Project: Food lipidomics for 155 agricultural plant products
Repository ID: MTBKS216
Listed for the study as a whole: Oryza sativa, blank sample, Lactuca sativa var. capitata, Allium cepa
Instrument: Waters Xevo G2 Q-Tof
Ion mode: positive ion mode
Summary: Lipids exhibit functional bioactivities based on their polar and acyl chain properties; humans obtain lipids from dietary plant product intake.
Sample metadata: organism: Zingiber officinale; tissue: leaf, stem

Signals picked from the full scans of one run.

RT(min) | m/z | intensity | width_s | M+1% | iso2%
11.07 | 391.286 | 1.3e3 | 7 | - | -
11.07 | 690.499 | 4.0e2 | 3 | - | -
11.07 | 207.163 | 3.6e2 | 2 | - | -
11.07 | 149.022 | 6.4e2 | 2 | - | -
11.07 | 758.558 | 5.8e2 | 2 | - | -
11.07 | 128.106 | 5.1e2 | 2 | - | -
11.07 | 129.100 | 4.8e2 | 3 | - | -
11.07 | 170.130 | 1.4e3 | 5 | - | -
11.07 | 125.109 | 4.7e2 | 10 | - | -
11.08 | 111.093 | 5.9e2 | 6 | - | -
11.08 | 427.379 | 5.4e2 | 2 | - | -
11.08 | 691.514 | 3.1e2 | 2 | - | -
11.09 | 301.215 | 3.8e2 | 5 | - | -
11.09 | 128.108 | 8.1e2 | 2 | - | -
11.09 | 714.511 | 5.9e2 | 2 | - | -
11.09 | 142.125 | 4.4e2 | 4 | - | -
11.09 | 427.387 | 4.0e2 | 1 | - | -
11.10 | 183.149 | 3.7e2 | 2 | - | -
11.10 | 872.577 | 6.7e2 | 3 | - | -
11.10 | 1277.052 | 5.8e2 | 2 | - | -
11.10 | 893.921 | 4.6e2 | 2 | - | -
11.10 | 690.507 | 4.1e2 | 3 | - | -
11.10 | 199.171 | 3.3e2 | 2 | - | -
11.10 | 209.084 | 3.2e2 | 2 | - | -
11.10 | 155.116 | 3.1e2 | 4 | - | -
11.11 | 892.890 | 1.2e3 | 2 | - | -
11.11 | 129.104 | 3.7e2 | 4 | - | -
11.11 | 155.120 | 3.3e2 | 3 | - | -
11.13 | 715.502 | 4.7e2 | 2 | - | -
11.13 | 575.520 | 3.7e2 | 1 | - | -
11.13 | 995.927 | 5.9e2 | 2 | - | -
11.13 | 894.539 | 3.3e2 | 3 | - | -
11.14 | 114.092 | 3.2e2 | 2 | - | -
11.15 | 1276.047 | 1.2e3 | 6 | - | -
11.15 | 892.908 | 6.6e2 | 2 | - | -
11.15 | 871.581 | 3.2e2 | 7 | - | -
11.16 | 871.561 | 3.5e2 | 3 | - | -
11.17 | 1278.049 | 7.4e2 | 1 | - | -
11.17 | 155.120 | 3.6e2 | 8 | - | -
11.17 | 575.490 | 3.1e2 | 1 | - | -
11.17 | 118.087 | 3.3e2 | 2 | - | -
11.17 | 199.175 | 3.2e2 | 2 | - | -
11.17 | 1277.069 | 7.7e2 | 2 | - | -
11.18 | 391.281 | 9.4e2 | 3 | - | -
11.18 | 279.158 | 4.0e2 | 5 | - | -
11.19 | 1276.015 | 8.4e2 | 3 | - | -
11.19 | 995.942 | 4.3e2 | 2 | - | -
11.20 | 128.110 | 5.0e2 | 6 | - | -
11.20 | 1046.952 | 3.4e2 | 2 | - | -
11.21 | 1278.052 | 8.6e2 | 3 | - | -
11.21 | 142.122 | 3.5e2 | 3 | - | -
11.21 | 183.153 | 5.2e2 | 2 | - | -
11.22 | 183.149 | 5.6e2 | 4 | - | -
11.22 | 893.535 | 5.1e2 | 2 | - | -
11.22 | 392.280 | 4.5e2 | 3 | - | -
11.22 | 129.101 | 3.6e2 | 3 | - | -
11.22 | 139.127 | 4.5e2 | 6 | - | -
11.22 | 714.513 | 4.4e2 | 3 | - | -
11.22 | 226.184 | 3.7e2 | 2 | - | -
11.22 | 392.287 | 3.3e2 | 3 | - | -
11.22 | 1035.941 | 3.6e2 | 3 | - | -
11.23 | 171.150 | 7.0e2 | 1 | - | -
11.23 | 697.460 | 5.2e2 | 2 | - | -
11.23 | 1246.070 | 5.2e2 | 4 | - | -
11.23 | 114.090 | 3.8e2 | 2 | - | -
11.23 | 151.126 | 4.2e2 | 6 | - | -
11.24 | 188.960 | 7.5e2 | 7 | - | -
11.24 | 139.123 | 3.2e2 | 3 | - | -
11.24 | 871.588 | 3.2e2 | 2 | - | -
11.24 | 690.505 | 9.7e2 | 1 | - | -
11.24 | 714.501 | 4.5e2 | 4 | - | -
11.24 | 1280.077 | 3.7e2 | 3 | - | -
11.25 | 128.112 | 3.1e2 | 2 | - | -
11.25 | 758.556 | 3.5e2 | 1 | - | -
11.25 | 1279.057 | 7.4e2 | 7 | - | -
11.25 | 1322.148 | 6.3e2 | 2 | - | -
11.25 | 155.111 | 4.1e2 | 2 | - | -
11.27 | 1247.073 | 5.9e2 | 2 | 33 | -
11.27 | 427.372 | 5.4e2 | 2 | - | -
11.27 | 1230.047 | 3.9e2 | 2 | - | -
11.27 | 219.173 | 3.9e2 | 1 | - | -
11.27 | 954.895 | 3.4e2 | 3 | - | -
11.28 | 1276.017 | 6.2e2 | 2 | - | -
11.28 | 207.159 | 3.8e2 | 3 | - | -
11.28 | 391.285 | 1.2e3 | 6 | - | -
11.28 | 1067.019 | 3.1e2 | 2 | - | -
11.29 | 1046.957 | 9.7e2 | 3 | 78 | 59
11.29 | 714.476 | 8.7e2 | 2 | - | -
11.29 | 301.216 | 5.2e2 | 3 | - | -
11.29 | 279.163 | 4.4e2 | 4 | - | -
11.29 | 155.114 | 3.4e2 | 1 | - | -
11.29 | 782.564 | 3.2e2 | 1 | - | -
11.30 | 190.959 | 9.0e2 | 4 | - | -
11.30 | 114.093 | 5.6e2 | 3 | - | -
11.30 | 111.091 | 4.6e2 | 2 | - | -
11.30 | 954.868 | 3.3e2 | 1 | - | -
11.30 | 147.933 | 1.0e3 | 2 | - | -
11.30 | 1321.131 | 9.3e2 | 2 | - | -
11.30 | 1308.106 | 4.0e2 | 1 | 51 | -
11.31 | 427.379 | 5.0e2 | 6 | - | -
11.31 | 139.127 | 4.4e2 | 2 | - | -
11.31 | 1034.981 | 3.4e2 | 2 | - | -
11.32 | 151.128 | 4.9e2 | 2 | - | -
11.32 | 111.095 | 5.5e2 | 2 | - | -
11.32 | 690.499 | 5.1e2 | 2 | - | -
11.32 | 1299.020 | 4.3e2 | 2 | - | -
11.32 | 1231.044 | 3.4e2 | 2 | - | -
11.33 | 128.107 | 7.4e2 | 1 | - | -
11.33 | 690.514 | 6.3e2 | 3 | - | -
11.33 | 157.138 | 3.2e2 | 1 | - | -
11.33 | 219.173 | 3.6e2 | 1 | - | -
11.33 | 207.161 | 3.1e2 | 2 | - | -
11.34 | 391.279 | 1.4e3 | 1 | - | -
11.34 | 198.164 | 5.2e2 | 2 | - | -
11.34 | 716.505 | 5.2e2 | 2 | - | -
11.34 | 1307.096 | 4.0e2 | 2 | - | -
11.35 | 151.124 | 4.0e2 | 4 | - | -
11.35 | 1307.115 | 3.6e2 | 2 | 65 | -
11.35 | 1034.948 | 1.0e3 | 2 | - | -
11.35 | 1046.944 | 8.5e2 | 3 | - | -
11.35 | 1321.127 | 7.6e2 | 5 | - | -
11.35 | 170.135 | 7.9e2 | 2 | - | -
11.36 | 183.149 | 6.0e2 | 1 | - | -
11.36 | 714.498 | 5.6e2 | 5 | 50 | -
11.36 | 139.123 | 4.3e2 | 7 | - | -
11.36 | 125.107 | 3.4e2 | 6 | - | -
11.36 | 188.961 | 8.8e2 | 4 | - | -
11.37 | 1335.086 | 4.3e2 | 6 | 69 | -
11.37 | 155.120 | 3.6e2 | 1 | - | -
11.37 | 1320.095 | 3.8e2 | 2 | - | -
11.37 | 392.287 | 3.6e2 | 5 | - | -
11.38 | 1279.068 | 5.5e2 | 3 | - | -
11.38 | 1262.086 | 5.1e2 | 1 | - | -
11.38 | 1035.964 | 6.6e2 | 4 | - | -
11.38 | 279.158 | 4.0e2 | 4 | - | -
11.39 | 147.931 | 7.4e2 | 4 | - | -
11.39 | 301.220 | 4.6e2 | 5 | - | -
11.39 | 167.033 | 3.8e2 | 4 | - | -
11.39 | 114.094 | 3.5e2 | 3 | - | -
11.39 | 207.162 | 3.5e2 | 2 | - | -
11.39 | 111.091 | 6.9e2 | 7 | - | -
11.40 | 1322.128 | 7.9e2 | 9 | 53 | -
11.40 | 170.129 | 8.2e2 | 6 | - | -
11.40 | 690.501 | 6.7e2 | 4 | - | -
11.41 | 1322.154 | 3.4e2 | 2 | - | -
11.41 | 1035.929 | 3.5e2 | 3 | - | -
11.42 | 1246.075 | 1.4e3 | 2 | - | -
11.42 | 188.958 | 8.0e2 | 3 | - | -
11.42 | 170.128 | 8.0e2 | 5 | - | -
11.42 | 147.934 | 1.1e3 | 2 | - | -
11.42 | 1246.018 | 7.9e2 | 1 | - | -
11.42 | 1320.100 | 4.0e2 | 3 | - | -
11.43 | 391.291 | 8.6e2 | 3 | - | -
11.43 | 1335.110 | 4.4e2 | 1 | - | -
11.43 | 128.110 | 8.1e2 | 3 | - | -
11.43 | 129.103 | 6.4e2 | 1 | - | -
11.43 | 714.512 | 5.2e2 | 1 | - | -
11.44 | 155.119 | 6.1e2 | 3 | - | -
11.44 | 171.149 | 4.5e2 | 3 | - | -
11.44 | 142.126 | 3.7e2 | 4 | - | -
11.44 | 1261.041 | 3.4e2 | 4 | - | -
11.45 | 190.962 | 7.1e2 | 3 | - | -
11.45 | 1322.109 | 3.5e2 | 2 | - | -
11.45 | 170.132 | 9.5e2 | 7 | - | -
11.45 | 149.024 | 8.7e2 | 7 | - | -
11.45 | 1195.121 | 7.6e2 | 5 | 111 | -
11.45 | 125.105 | 4.0e2 | 4 | - | -
11.46 | 188.961 | 6.6e2 | 3 | - | -
11.46 | 1262.060 | 1.3e3 | 6 | 68 | -
11.46 | 1284.015 | 4.4e2 | 2 | - | -
11.47 | 125.110 | 4.8e2 | 4 | - | -
11.47 | 1280.056 | 3.6e2 | 2 | - | -
11.47 | 1278.005 | 3.2e2 | 2 | - | -
11.47 | 871.558 | 5.2e2 | 3 | 49 | -
11.47 | 1196.153 | 4.2e2 | 2 | - | -
11.48 | 1195.084 | 4.1e2 | 3 | - | -
11.48 | 114.095 | 6.2e2 | 1 | - | -
11.49 | 1244.032 | 9.2e2 | 2 | - | -
11.49 | 1278.054 | 5.3e2 | 2 | - | -
11.49 | 392.287 | 4.3e2 | 2 | - | -
11.49 | 1197.119 | 3.6e2 | 4 | - | -
11.49 | 301.218 | 3.3e2 | 2 | - | -
11.50 | 139.124 | 6.2e2 | 3 | - | -
11.50 | 149.023 | 8.8e2 | 8 | - | -
11.50 | 171.149 | 6.3e2 | 3 | - | -
11.50 | 690.510 | 4.0e2 | 3 | - | -
11.51 | 714.496 | 4.9e2 | 3 | - | -
11.51 | 1278.068 | 3.4e2 | 3 | - | -
11.51 | 757.538 | 3.2e2 | 2 | - | -
11.51 | 758.570 | 4.8e2 | 5 | - | -
11.52 | 171.146 | 4.9e2 | 2 | - | -
11.52 | 392.297 | 3.6e2 | 4 | - | -
11.52 | 129.102 | 5.0e2 | 2 | - | -
11.53 | 167.037 | 5.1e2 | 4 | - | -
11.53 | 756.567 | 4.9e2 | 2 | - | -
11.53 | 149.933 | 9.2e2 | 5 | - | -
11.53 | 1321.110 | 3.5e2 | 1 | - | -
11.54 | 207.157 | 4.1e2 | 2 | - | -
11.54 | 1244.086 | 4.0e2 | 3 | - | -
11.55 | 206.158 | 5.9e2 | 2 | - | -
